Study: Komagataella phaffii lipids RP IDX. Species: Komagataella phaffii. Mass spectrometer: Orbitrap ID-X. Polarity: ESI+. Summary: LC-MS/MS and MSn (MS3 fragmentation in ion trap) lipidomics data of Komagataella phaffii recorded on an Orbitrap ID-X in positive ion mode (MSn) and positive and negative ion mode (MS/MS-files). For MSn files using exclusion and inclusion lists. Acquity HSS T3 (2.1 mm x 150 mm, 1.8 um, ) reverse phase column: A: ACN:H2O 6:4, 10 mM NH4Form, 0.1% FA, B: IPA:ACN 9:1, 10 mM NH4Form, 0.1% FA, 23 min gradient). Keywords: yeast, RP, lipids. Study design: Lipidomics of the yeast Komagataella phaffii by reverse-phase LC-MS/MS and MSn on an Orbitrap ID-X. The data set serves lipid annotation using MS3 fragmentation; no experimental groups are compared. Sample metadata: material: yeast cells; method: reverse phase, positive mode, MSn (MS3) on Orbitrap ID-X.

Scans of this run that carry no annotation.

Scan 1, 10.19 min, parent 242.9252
106.894: 100
177.842: 76
226.123: 67
224.991: 39
182.835: 38
201.035: 34
183.216: 28
156.985: 24
141.156: 22
112.079: 21

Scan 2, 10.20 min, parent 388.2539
129.030: 100
371.283: 74
88.944: 58
147.016: 51
133.001: 40
111.078: 38
303.012: 15
101.061: 13
287.205: 11
220.958: 9

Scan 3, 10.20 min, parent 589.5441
95.132: 100
80.968: 97
97.083: 36
109.079: 27
149.095: 24
123.133: 14
105.142: 13
107.051: 12
85.096: 10
221.079: 8

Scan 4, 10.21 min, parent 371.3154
129.113: 100
147.010: 67
111.024: 46
101.039: 21
71.039: 19
354.843: 8
286.878: 5
259.187: 4
180.995: 4
285.174: 4

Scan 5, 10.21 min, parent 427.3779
203.070: 100
129.022: 50
269.147: 49
147.020: 33
287.292: 29
364.257: 28
270.273: 25
328.926: 25
71.009: 23
300.879: 22

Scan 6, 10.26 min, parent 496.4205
283.191: 100
479.351: 40
133.124: 32
89.022: 31
271.134: 13
105.047: 8
195.065: 8
292.919: 8
244.945: 6
227.070: 6

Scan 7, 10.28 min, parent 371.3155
129.029: 100
111.073: 67
147.096: 51
101.068: 20
354.995: 8
285.177: 7
133.139: 4
353.268: 4
72.927: 4
259.222: 3

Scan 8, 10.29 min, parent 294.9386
90.987: 100
159.032: 93
171.193: 15
227.056: 14
183.127: 7
96.912: 7
94.858: 5
235.074: 5
238.766: 5
165.081: 4

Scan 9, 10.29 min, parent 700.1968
371.131: 100
683.426: 87
266.965: 45
354.998: 44
369.180: 30
563.963: 17
250.949: 16
631.743: 14
653.652: 12
443.073: 11

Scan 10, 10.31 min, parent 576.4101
559.439: 100
277.223: 53
133.060: 40
304.749: 33
447.459: 28
445.984: 19
321.385: 17
363.059: 16
233.292: 16
499.842: 16

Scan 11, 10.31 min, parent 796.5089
208.008: 100
184.092: 59
589.537: 27
457.013: 19
504.202: 15
286.344: 13
302.894: 13
621.542: 13
611.330: 12
305.028: 11

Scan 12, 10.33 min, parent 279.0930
250.990: 100
223.024: 95
219.092: 85
149.029: 71
195.212: 27
81.003: 26
167.000: 19
164.905: 12
233.041: 10
86.984: 9

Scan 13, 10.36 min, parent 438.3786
239.084: 100
133.049: 85
89.007: 49
421.296: 24
235.112: 24
177.199: 20
322.844: 19
421.797: 14
238.731: 12
176.878: 12

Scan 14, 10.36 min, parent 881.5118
287.025: 100
304.892: 20
461.025: 18
463.214: 17
693.879: 14
814.206: 13
578.372: 11
437.297: 9
609.927: 9
441.467: 6

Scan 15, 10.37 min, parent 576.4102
559.528: 100
576.405: 62
133.016: 30
277.233: 28
89.002: 16
384.924: 16
560.213: 15
316.102: 15
447.314: 10
259.242: 8

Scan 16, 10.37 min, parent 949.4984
881.598: 100
286.848: 23
882.712: 22
287.204: 13
427.172: 10
243.002: 9
561.927: 9
304.854: 8
279.723: 8
387.069: 8

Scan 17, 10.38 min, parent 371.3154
129.043: 100
147.058: 84
111.042: 58
101.044: 22
71.019: 15
355.001: 11
355.308: 8
259.223: 7
241.026: 7
268.074: 5

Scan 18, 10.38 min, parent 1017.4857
881.584: 100
508.252: 17
767.808: 17
377.117: 15
456.812: 13
863.541: 12
882.572: 11
882.885: 10
745.587: 9
226.810: 8

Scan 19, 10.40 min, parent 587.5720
81.091: 100
95.072: 99
109.119: 56
121.078: 44
135.060: 36
107.131: 29
133.109: 25
79.012: 25
97.119: 22
93.031: 17

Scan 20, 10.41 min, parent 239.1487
89.007: 100
132.968: 46
195.079: 15
220.914: 13
118.930: 7
112.900: 5
139.915: 5

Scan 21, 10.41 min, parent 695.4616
597.434: 100
575.586: 48
121.013: 10
149.009: 9
263.284: 7

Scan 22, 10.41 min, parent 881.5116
286.988: 100
416.012: 7
619.351: 7
463.033: 6
599.059: 6
287.359: 5
610.259: 4
158.939: 4
720.335: 4
668.764: 4

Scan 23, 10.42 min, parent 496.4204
283.212: 100
133.066: 29
271.095: 12
176.860: 8
101.923: 7
197.206: 7
282.774: 6
116.018: 6
256.934: 5
175.080: 4

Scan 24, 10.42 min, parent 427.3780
128.940: 100
203.056: 88
110.962: 63
250.994: 27
266.031: 25
107.949: 21
184.889: 18
250.066: 12

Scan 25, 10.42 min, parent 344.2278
327.172: 100
89.104: 83
133.070: 48
177.195: 22
309.224: 18
327.673: 15
241.278: 14
323.125: 11
183.109: 7
254.938: 7

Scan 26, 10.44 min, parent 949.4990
881.613: 100
286.981: 23
308.826: 14
566.786: 4
463.209: 4
797.939: 4

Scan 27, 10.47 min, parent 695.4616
597.461: 100
575.515: 43
121.081: 10
358.772: 8
439.079: 7
433.388: 6
364.912: 6
226.821: 6
598.546: 6
247.134: 6

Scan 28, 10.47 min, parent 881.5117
286.945: 100
604.472: 41
461.528: 10
551.007: 9
578.372: 9
634.742: 8
494.596: 8
578.686: 7
535.030: 6
453.187: 5

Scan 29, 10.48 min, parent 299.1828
283.071: 100
282.147: 96
281.046: 94
271.128: 34
234.199: 15
215.004: 14
211.100: 14
225.192: 12
162.912: 11
239.072: 11

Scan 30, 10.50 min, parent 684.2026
429.073: 100
358.920: 85
355.031: 84
340.904: 57
221.093: 52
281.022: 37
299.168: 29
355.425: 28
149.129: 27
667.624: 21

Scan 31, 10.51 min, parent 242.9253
106.944: 100
141.947: 28
183.043: 25
156.830: 19
156.000: 18
200.983: 16
102.135: 16
174.932: 14
226.046: 13
219.946: 10

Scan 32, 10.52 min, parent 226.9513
91.029: 100
158.891: 19
84.962: 11
120.916: 4

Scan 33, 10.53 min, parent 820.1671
489.037: 100
299.056: 61
563.060: 44
223.032: 34
414.762: 21
225.139: 18
360.807: 17
534.905: 16
595.264: 15
345.163: 13

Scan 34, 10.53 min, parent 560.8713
288.836: 100
289.184: 47
356.831: 45
424.900: 18
466.102: 13
518.479: 13
133.054: 13
357.664: 13
330.356: 9
87.029: 5

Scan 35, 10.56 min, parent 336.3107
151.031: 100
89.061: 15
319.197: 11
126.002: 5
240.960: 5
257.773: 5

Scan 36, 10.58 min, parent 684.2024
355.002: 100
429.146: 52
337.768: 18
358.922: 16
209.009: 14
340.944: 14
353.014: 13
164.886: 13
285.054: 12
305.372: 12

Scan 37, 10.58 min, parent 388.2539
147.042: 100
129.034: 78
89.057: 44
111.145: 39
259.227: 27
133.115: 20
71.088: 13
177.013: 12
371.170: 12
101.124: 9

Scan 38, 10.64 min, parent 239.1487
89.118: 100
133.152: 34
154.972: 16
90.910: 9
161.058: 8
175.084: 7
177.067: 7
220.867: 7
179.045: 7
88.005: 5

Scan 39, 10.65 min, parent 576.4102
304.948: 100
277.133: 78
133.098: 68
559.253: 55
559.602: 55
447.339: 35
279.220: 29
177.161: 23
233.127: 23
235.107: 21

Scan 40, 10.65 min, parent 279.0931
219.021: 100
148.985: 81
222.950: 65
251.130: 42
201.048: 32
167.086: 30
164.793: 27
194.836: 21
106.948: 14
238.938: 10

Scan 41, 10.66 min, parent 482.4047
283.107: 100
133.142: 33
177.090: 28
88.957: 17
239.015: 15
288.934: 13
465.223: 9
473.819: 6
284.142: 6
466.314: 6

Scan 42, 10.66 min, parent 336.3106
151.006: 100
89.010: 45
261.880: 14
158.893: 9
190.127: 7
133.046: 6
160.902: 5

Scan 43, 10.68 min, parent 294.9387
90.996: 100
158.948: 36
170.913: 14
226.818: 10
172.079: 9
267.055: 5
153.198: 5
133.001: 3

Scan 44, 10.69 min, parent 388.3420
371.258: 100
147.049: 68
129.093: 63
89.009: 49
111.050: 35
177.184: 33
133.109: 28
70.984: 28
347.808: 21
260.211: 19

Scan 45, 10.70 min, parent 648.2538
502.997: 100
299.071: 96
281.096: 64
223.051: 47
414.958: 40
298.709: 24
503.390: 14
304.189: 14
340.958: 11
355.088: 10

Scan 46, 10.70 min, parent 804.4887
745.504: 100
621.539: 47
787.468: 44
717.439: 35
683.302: 13
736.786: 13
600.732: 10
668.950: 8
532.762: 8
787.898: 7

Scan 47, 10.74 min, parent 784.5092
207.974: 100
184.052: 61
599.565: 28
577.398: 23
577.699: 18
120.953: 17
599.865: 12
186.149: 8
697.913: 7
184.980: 6

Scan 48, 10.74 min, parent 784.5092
577.550: 100
697.584: 70
686.643: 47
599.660: 39
648.766: 13
600.333: 11
521.328: 7
578.389: 7
374.057: 6
512.890: 6

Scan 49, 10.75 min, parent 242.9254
106.986: 100
183.089: 79
154.960: 49
136.881: 43
159.877: 36
127.065: 36
201.919: 27
142.100: 27
125.058: 25
201.044: 23

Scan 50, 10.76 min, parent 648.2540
503.026: 100
299.056: 100
281.025: 86
223.009: 50
415.078: 40
148.997: 14
301.322: 8
90.988: 8
480.555: 7
359.098: 6

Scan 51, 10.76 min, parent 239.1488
89.061: 100
133.140: 24
119.018: 15
86.992: 8
194.955: 8
70.985: 7
136.929: 7
175.189: 6
93.875: 4
215.957: 4

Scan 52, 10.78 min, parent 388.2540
128.998: 100
371.384: 57
146.915: 43
133.073: 36
89.002: 17
177.044: 16
71.076: 12
146.080: 9
252.902: 8
226.972: 6

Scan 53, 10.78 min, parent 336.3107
151.053: 100
88.960: 32
210.069: 8
268.815: 7
107.014: 6
292.095: 5
149.951: 5
126.077: 5
185.171: 5
319.363: 4

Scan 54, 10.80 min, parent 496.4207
283.223: 100
89.021: 42
104.928: 25
479.431: 13
133.170: 10
177.137: 10
221.047: 9
297.353: 7
270.971: 5
373.325: 5

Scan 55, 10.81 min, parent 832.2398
355.060: 100
415.085: 47
298.987: 19
288.920: 17
429.139: 12
765.340: 10
359.064: 9
355.748: 8
804.238: 8
221.003: 8

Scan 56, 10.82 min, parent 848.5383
780.512: 100
780.826: 62
597.432: 57
781.626: 34
721.598: 27
575.565: 18
289.120: 13
147.059: 12
133.059: 12
305.368: 11

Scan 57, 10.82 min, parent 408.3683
195.133: 100
88.968: 36
90.978: 18
182.927: 18
85.006: 12
285.150: 11
306.203: 9
71.061: 8
266.058: 7
362.784: 7

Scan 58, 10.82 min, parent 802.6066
758.587: 100
743.531: 17
759.016: 11
666.894: 8
759.433: 6
780.553: 4
598.690: 4
785.410: 4

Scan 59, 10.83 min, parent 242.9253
106.909: 100
177.864: 36
159.953: 27
85.053: 22
226.132: 20
225.180: 17
205.083: 17
182.879: 14
155.880: 14
219.937: 11

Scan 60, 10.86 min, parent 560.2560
355.016: 100
371.054: 46
223.103: 21
297.084: 18
371.421: 16
299.026: 15
285.033: 12
288.775: 6
371.914: 5
281.120: 5

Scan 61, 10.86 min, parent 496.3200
184.092: 100
104.120: 66
478.328: 10
162.872: 9
124.940: 5

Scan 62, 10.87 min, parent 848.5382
780.580: 100
721.567: 22
597.544: 21
575.461: 7
146.988: 6
721.229: 4

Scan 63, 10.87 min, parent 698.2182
355.057: 100
371.112: 90
366.974: 40
293.048: 38
441.204: 28
358.842: 27
429.032: 26
367.316: 19
163.064: 18
223.060: 11

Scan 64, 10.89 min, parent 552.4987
534.559: 100
516.667: 30
221.268: 27
261.982: 27
250.161: 20
245.275: 15
89.070: 11
288.905: 11
104.918: 10
170.928: 9

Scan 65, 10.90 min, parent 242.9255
107.034: 100
174.891: 24
177.945: 23
159.881: 20
95.053: 16
123.142: 16
154.957: 14
188.900: 12
165.111: 12
193.072: 10

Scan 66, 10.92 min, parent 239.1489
89.117: 100
133.115: 90
106.949: 14
137.077: 13
123.010: 11
99.013: 10
172.069: 9
197.217: 8
93.059: 7
83.058: 7

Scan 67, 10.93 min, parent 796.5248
737.437: 100
184.103: 39
162.905: 19
737.844: 8
613.444: 8
738.503: 7
575.453: 6
357.079: 4
764.913: 4
456.559: 3

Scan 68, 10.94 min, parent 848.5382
780.634: 100
721.463: 21
597.506: 15
147.036: 7
781.158: 6
598.086: 5
225.227: 4

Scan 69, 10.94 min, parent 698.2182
367.131: 100
370.947: 39
355.191: 38
445.140: 37
293.052: 22
298.973: 15
222.855: 13
297.118: 13
441.121: 13
289.132: 12

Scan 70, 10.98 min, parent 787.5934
603.666: 100
185.079: 11
184.160: 7
265.086: 7
109.015: 4
339.282: 4
186.158: 3
352.236: 3

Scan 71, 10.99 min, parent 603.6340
95.079: 100
81.096: 73
97.114: 66
83.052: 57
121.114: 52
109.049: 38
107.091: 22
93.072: 16
247.280: 13
123.071: 13

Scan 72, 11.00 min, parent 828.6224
184.105: 100
784.609: 59
741.468: 10

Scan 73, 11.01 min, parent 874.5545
806.673: 100
747.584: 32
623.526: 26
146.893: 15
807.658: 7
623.884: 7
601.469: 5

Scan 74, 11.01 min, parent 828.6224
784.626: 100
741.448: 77
742.442: 11
692.903: 10
572.276: 10
624.855: 6
785.603: 5
556.858: 5
784.232: 4
760.580: 4

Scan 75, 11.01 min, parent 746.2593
431.143: 100
357.120: 63
429.048: 41
430.071: 38
354.976: 37
359.056: 33
373.158: 31
361.047: 31
371.050: 29
224.986: 28

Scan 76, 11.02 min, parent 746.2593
463.248: 100
576.606: 95
431.218: 90
429.249: 81
430.129: 69
577.539: 56
447.068: 33
357.122: 28
464.100: 27
343.160: 25

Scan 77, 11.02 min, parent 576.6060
80.984: 100
135.138: 78
109.089: 67
83.046: 66
121.124: 55
149.004: 30
123.086: 29
107.037: 26
237.171: 19
85.116: 16

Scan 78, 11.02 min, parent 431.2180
73.008: 100
342.943: 28
326.137: 21
150.156: 15
147.033: 10
342.097: 10
150.972: 9
326.849: 7
226.223: 7
148.940: 6

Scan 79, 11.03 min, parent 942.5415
806.629: 100
623.579: 25
747.562: 19
147.005: 13
807.573: 10

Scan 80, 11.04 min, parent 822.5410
763.519: 100
162.923: 20
639.493: 10
401.841: 8
764.778: 7
489.110: 6
807.656: 6
333.820: 6
483.154: 5
806.743: 5

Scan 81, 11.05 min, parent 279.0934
149.077: 100
223.027: 76
195.064: 31
201.232: 29
251.013: 28
200.921: 24
219.054: 19
177.199: 17
167.043: 16
87.079: 15

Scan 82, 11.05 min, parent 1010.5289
806.665: 100
747.566: 59
623.483: 27
806.212: 19
601.736: 12
807.570: 11
874.639: 10
760.408: 9
324.276: 9
748.741: 8

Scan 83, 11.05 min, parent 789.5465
604.501: 100
186.163: 12
187.075: 11
121.105: 11
603.615: 11
604.940: 8
184.035: 8
575.497: 8
605.354: 6
576.984: 6

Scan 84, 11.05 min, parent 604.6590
95.097: 100
81.107: 88
83.064: 88
121.031: 80
135.120: 63
97.119: 48
93.098: 43
123.135: 40
111.080: 27
149.095: 25

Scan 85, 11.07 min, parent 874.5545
806.634: 100
623.620: 28
747.591: 26
807.681: 11
146.941: 9
623.233: 7

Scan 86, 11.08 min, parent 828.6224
784.706: 100
741.505: 28
760.540: 21
692.855: 3
572.278: 3
742.517: 3

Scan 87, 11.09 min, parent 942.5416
806.701: 100
623.621: 32
747.496: 31
601.534: 12
807.764: 11
146.928: 9
806.372: 6

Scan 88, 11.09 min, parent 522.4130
184.102: 100
104.214: 53
184.696: 13
86.384: 8
125.052: 5

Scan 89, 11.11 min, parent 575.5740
95.098: 100
81.040: 72
109.129: 54
83.104: 43
85.031: 30
123.147: 29
93.100: 18
97.117: 16
121.052: 14
135.071: 12

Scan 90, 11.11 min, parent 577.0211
81.066: 100
95.072: 72
109.067: 42
123.132: 37
93.045: 23
96.108: 19
107.078: 18
124.100: 14
147.013: 12
78.917: 12

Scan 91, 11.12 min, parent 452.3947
239.172: 100
133.018: 50
435.409: 45
227.165: 29
331.046: 20
89.067: 20
452.396: 16
316.857: 14
257.144: 14
226.803: 7

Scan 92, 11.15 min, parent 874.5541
806.615: 100
623.659: 23
747.455: 17
601.562: 14
807.825: 12
747.830: 8
467.193: 6
787.581: 6
623.236: 5
505.560: 4

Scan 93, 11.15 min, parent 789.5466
604.692: 100
575.620: 21
603.704: 14
266.976: 4
576.542: 3
169.888: 3
350.312: 3
134.940: 3
516.543: 3

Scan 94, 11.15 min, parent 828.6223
784.598: 100
184.091: 99
760.559: 72
741.442: 17
227.069: 7
217.069: 6
463.479: 4
806.616: 4
807.738: 4
656.903: 3

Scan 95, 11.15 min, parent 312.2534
183.033: 100
252.091: 19
107.936: 13
121.095: 12
89.045: 11
276.114: 9
165.056: 8
91.061: 7
253.152: 7
277.003: 7

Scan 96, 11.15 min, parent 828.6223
741.470: 100
760.618: 93
784.646: 85
692.796: 8
760.206: 7
572.250: 7
420.747: 6
624.889: 6
742.447: 6
556.748: 5

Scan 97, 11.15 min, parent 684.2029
429.000: 100
358.901: 58
221.111: 45
340.931: 43
355.159: 33
359.318: 22
298.857: 21
299.166: 15
667.552: 15
279.145: 14

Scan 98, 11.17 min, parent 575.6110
95.105: 100
81.108: 96
109.138: 60
85.073: 38
83.106: 37
123.121: 35
97.072: 24
93.110: 22
79.046: 14
121.103: 14

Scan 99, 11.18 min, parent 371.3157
129.004: 100
111.011: 68
147.049: 49
101.109: 23
70.974: 18
284.916: 9
355.065: 8
268.159: 7
259.109: 7

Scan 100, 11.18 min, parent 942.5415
806.596: 100
623.519: 41
747.494: 25
601.732: 7
469.719: 7
802.445: 5
806.236: 5
623.928: 5
807.065: 5
330.072: 4

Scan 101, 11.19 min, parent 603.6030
95.076: 100
81.051: 91
109.121: 75
83.045: 43
121.056: 32
85.105: 30
123.166: 25
135.139: 22
79.049: 21
107.032: 16

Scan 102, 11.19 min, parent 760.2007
355.083: 100
371.113: 47
429.138: 40
184.084: 31
358.876: 23
284.992: 19
223.089: 19
299.098: 16
445.092: 13
341.036: 11

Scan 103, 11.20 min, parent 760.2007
371.124: 100
355.080: 83
445.145: 58
429.138: 45
341.090: 37
266.997: 29
250.931: 14
575.545: 12
325.008: 9
653.155: 6

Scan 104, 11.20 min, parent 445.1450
73.059: 100
341.082: 49
149.113: 36
324.970: 21
147.134: 21
225.015: 18
358.939: 8
91.009: 6
267.062: 5
223.051: 5

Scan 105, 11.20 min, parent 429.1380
73.026: 100
341.090: 51
149.023: 40
324.949: 28
147.047: 25
359.002: 12
225.243: 11
91.056: 9
342.105: 7
224.904: 5

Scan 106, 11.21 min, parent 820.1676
489.171: 100
355.050: 87
222.971: 81
298.981: 55
400.700: 47
297.084: 37
563.052: 35
475.014: 33
761.410: 25
414.867: 24

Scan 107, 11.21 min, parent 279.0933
223.088: 100
148.904: 94
251.117: 79
166.955: 36
195.001: 24
219.100: 23
171.126: 17
221.924: 15
262.000: 13
162.185: 13

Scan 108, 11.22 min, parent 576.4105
576.419: 100
177.089: 52
89.111: 50
277.293: 38
447.318: 36
559.509: 35
304.739: 26
164.921: 26
133.055: 23
320.720: 19

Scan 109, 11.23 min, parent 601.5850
95.113: 100
81.008: 82
83.085: 43
109.067: 39
97.127: 34
121.160: 34
135.134: 31
93.087: 23
123.123: 19
107.112: 18

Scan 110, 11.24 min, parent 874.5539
806.640: 100
623.535: 51
747.634: 26
146.991: 16
807.769: 16
624.864: 12
282.197: 12
132.931: 8
226.945: 8
623.081: 7

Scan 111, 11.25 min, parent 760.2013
355.135: 100
371.091: 54
429.094: 27
223.071: 19
285.005: 19
358.872: 18
445.107: 15
299.024: 13
341.015: 11
184.097: 11

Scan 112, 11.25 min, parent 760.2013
371.145: 100
355.092: 93
445.145: 55
429.159: 48
341.081: 38
266.945: 31
504.304: 19
250.910: 11
439.252: 11
717.540: 9

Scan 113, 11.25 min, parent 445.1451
73.011: 100
341.037: 60
149.010: 43
325.048: 33
147.040: 28
206.952: 19
358.938: 19
225.030: 17
222.972: 7
91.006: 7

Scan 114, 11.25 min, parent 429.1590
73.006: 100
341.013: 54
325.048: 44
149.018: 41
147.045: 18
359.001: 12
342.000: 7
90.990: 7
224.988: 5
207.075: 5

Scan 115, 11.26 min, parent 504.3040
167.999: 100
461.213: 59
226.064: 49
124.915: 28
462.045: 13
199.036: 9
183.018: 8
147.106: 7
149.082: 7
168.897: 5

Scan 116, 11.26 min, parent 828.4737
760.517: 100
184.083: 22
784.626: 18
761.512: 4
761.095: 3

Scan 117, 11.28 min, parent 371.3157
129.068: 100
147.028: 65
111.059: 65
71.095: 24
101.085: 19
354.996: 11
259.075: 9
371.314: 6
285.006: 4

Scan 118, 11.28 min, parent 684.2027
429.127: 100
355.330: 37
358.801: 29
225.105: 18
239.094: 15
259.897: 12
301.298: 11
88.998: 10
341.206: 10
221.046: 10
